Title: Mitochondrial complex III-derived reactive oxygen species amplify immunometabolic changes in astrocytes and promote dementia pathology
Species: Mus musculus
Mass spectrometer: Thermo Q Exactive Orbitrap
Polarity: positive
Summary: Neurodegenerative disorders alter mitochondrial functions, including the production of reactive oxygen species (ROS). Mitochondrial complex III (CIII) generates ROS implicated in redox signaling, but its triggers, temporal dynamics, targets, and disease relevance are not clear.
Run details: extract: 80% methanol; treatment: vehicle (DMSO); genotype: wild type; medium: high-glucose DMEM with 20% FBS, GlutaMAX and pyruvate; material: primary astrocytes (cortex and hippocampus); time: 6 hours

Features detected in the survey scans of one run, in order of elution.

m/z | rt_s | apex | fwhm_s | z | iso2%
799.150 | 828 | 5.2e4 | 13 | - | -
246.109 | 828 | 5.0e4 | 47 | - | -
821.125 | 828 | 4.9e4 | 11 | - | -
178.122 | 828 | 3.4e4 | 263 | - | -
249.071 | 829 | 7.2e4 | 14 | - | -
140.011 | 829 | 5.0e4 | 19 | - | -
304.024 | 829 | 4.8e4 | 13 | - | -
588.073 | 829 | 4.3e4 | 18 | - | -
98.984 | 829 | 3.4e4 | 23 | - | -
347.972 | 831 | 1.6e5 | 19 | 1 | -
307.584 | 831 | 5.8e4 | 15 | - | -
204.027 | 832 | 2.1e5 | 14 | - | -
228.026 | 832 | 1.2e5 | 14 | - | -
291.022 | 832 | 8.3e4 | 19 | - | -
105.074 | 832 | 6.1e4 | 192 | - | -
182.021 | 832 | 4.9e4 | 11 | - | -
394.962 | 832 | 3.8e4 | 11 | - | -
140.995 | 833 | 1.1e5 | 15 | - | -
416.956 | 833 | 8.8e4 | 13 | - | -
372.992 | 833 | 7.5e4 | 11 | - | -
394.974 | 833 | 6.9e4 | 13 | - | -
492.939 | 833 | 6.9e4 | 13 | - | -
310.017 | 833 | 4.5e4 | 18 | - | -
326.933 | 833 | 3.6e4 | 20 | - | -
404.923 | 835 | 2.7e5 | 19 | 1 | 9
524.882 | 835 | 8.5e4 | 22 | - | -
502.900 | 835 | 6.4e4 | 24 | - | -
366.925 | 835 | 5.4e4 | 19 | - | -
344.943 | 835 | 4.6e4 | 17 | - | -
369.954 | 835 | 4.4e4 | 22 | - | -
556.137 | 835 | 4.3e4 | 14 | - | -
264.977 | 835 | 4.0e4 | 22 | - | -
248.142 | 835 | 3.7e4 | 27 | - | -
612.899 | 835 | 3.7e4 | 13 | - | -
230.964 | 836 | 1.6e5 | 23 | - | -
443.153 | 836 | 8.1e4 | 14 | - | -
546.864 | 836 | 3.5e4 | 27 | - | -
328.940 | 837 | 8.3e4 | 26 | - | -
246.938 | 837 | 3.4e4 | 20 | - | -
426.905 | 838 | 9.6e4 | 22 | - | -
464.128 | 838 | 4.3e4 | 15 | - | -
295.093 | 838 | 4.1e4 | 14 | - | -
442.146 | 840 | 2.2e5 | 15 | - | -
238.038 | 840 | 1.3e5 | 13 | - | -
305.097 | 841 | 1.6e5 | 13 | 1 | -
277.103 | 841 | 7.5e4 | 16 | - | -
327.079 | 842 | 9.6e4 | 13 | - | -
590.088 | 845 | 9.0e4 | 17 | - | -
499.862 | 845 | 3.9e4 | 20 | - | -
262.906 | 846 | 1.0e5 | 25 | - | -
218.150 | 846 | 4.5e4 | 19 | - | -
399.889 | 846 | 3.8e4 | 50 | - | -
259.956 | 846 | 3.8e4 | 30 | - | -
142.948 | 847 | 3.2e5 | 27 | - | -
379.915 | 847 | 1.9e5 | 25 | 1 | 14
243.983 | 847 | 1.3e5 | 26 | 1 | -
183.974 | 847 | 1.0e5 | 26 | - | -
458.848 | 847 | 8.7e4 | 22 | - | -
380.857 | 847 | 6.7e4 | 23 | - | -
281.938 | 847 | 4.3e4 | 25 | - | -
401.897 | 847 | 4.2e4 | 21 | - | -
377.000 | 849 | 1.3e5 | 13 | - | -
322.965 | 849 | 9.6e4 | 28 | - | -
420.929 | 849 | 5.8e4 | 23 | - | -
164.930 | 849 | 4.3e4 | 23 | - | -
496.832 | 849 | 3.4e4 | 21 | - | -
284.959 | 849 | 3.4e4 | 23 | - | -
372.045 | 850 | 9.5e4 | 13 | - | -
300.891 | 850 | 4.3e4 | 21 | - | -
158.922 | 850 | 4.0e4 | 25 | - | -
263.087 | 851 | 1.2e5 | 14 | - | -
191.139 | 853 | 9.3e4 | 16 | - | -
291.082 | 853 | 9.0e4 | 16 | - | -
313.064 | 853 | 5.7e4 | 13 | - | -
118.082 | 853 | 5.5e4 | 51 | - | -
506.872 | 857 | 4.1e4 | 12 | - | -
249.071 | 858 | 2.4e5 | 14 | 1 | -
484.890 | 858 | 4.4e4 | 14 | - | -
243.157 | 858 | 3.9e4 | 16 | - | -
386.912 | 859 | 1.1e5 | 14 | - | -
212.953 | 859 | 1.0e5 | 14 | - | -
329.962 | 859 | 8.0e4 | 14 | - | -
292.006 | 859 | 5.0e4 | 13 | - | -
190.971 | 863 | 2.0e5 | 14 | - | -
310.920 | 863 | 4.6e4 | 14 | - | -
231.998 | 863 | 3.9e4 | 10 | - | -
150.979 | 863 | 3.7e4 | 13 | - | -
168.989 | 864 | 3.8e5 | 13 | - | -
604.921 | 864 | 2.9e5 | 18 | 1 | -
210.016 | 864 | 1.7e5 | 11 | - | -
702.897 | 864 | 1.2e5 | 20 | - | -
186.016 | 864 | 1.2e5 | 13 | - | -
626.903 | 864 | 1.0e5 | 22 | - | -
207.081 | 864 | 9.5e4 | 8 | - | -
674.925 | 864 | 8.8e4 | 11 | 1 | -
541.981 | 864 | 7.2e4 | 15 | - | -
772.902 | 864 | 6.2e4 | 13 | 1 | -
246.967 | 864 | 5.3e4 | 14 | - | -
569.953 | 864 | 5.2e4 | 16 | - | -
528.923 | 864 | 4.1e4 | 16 | - | -
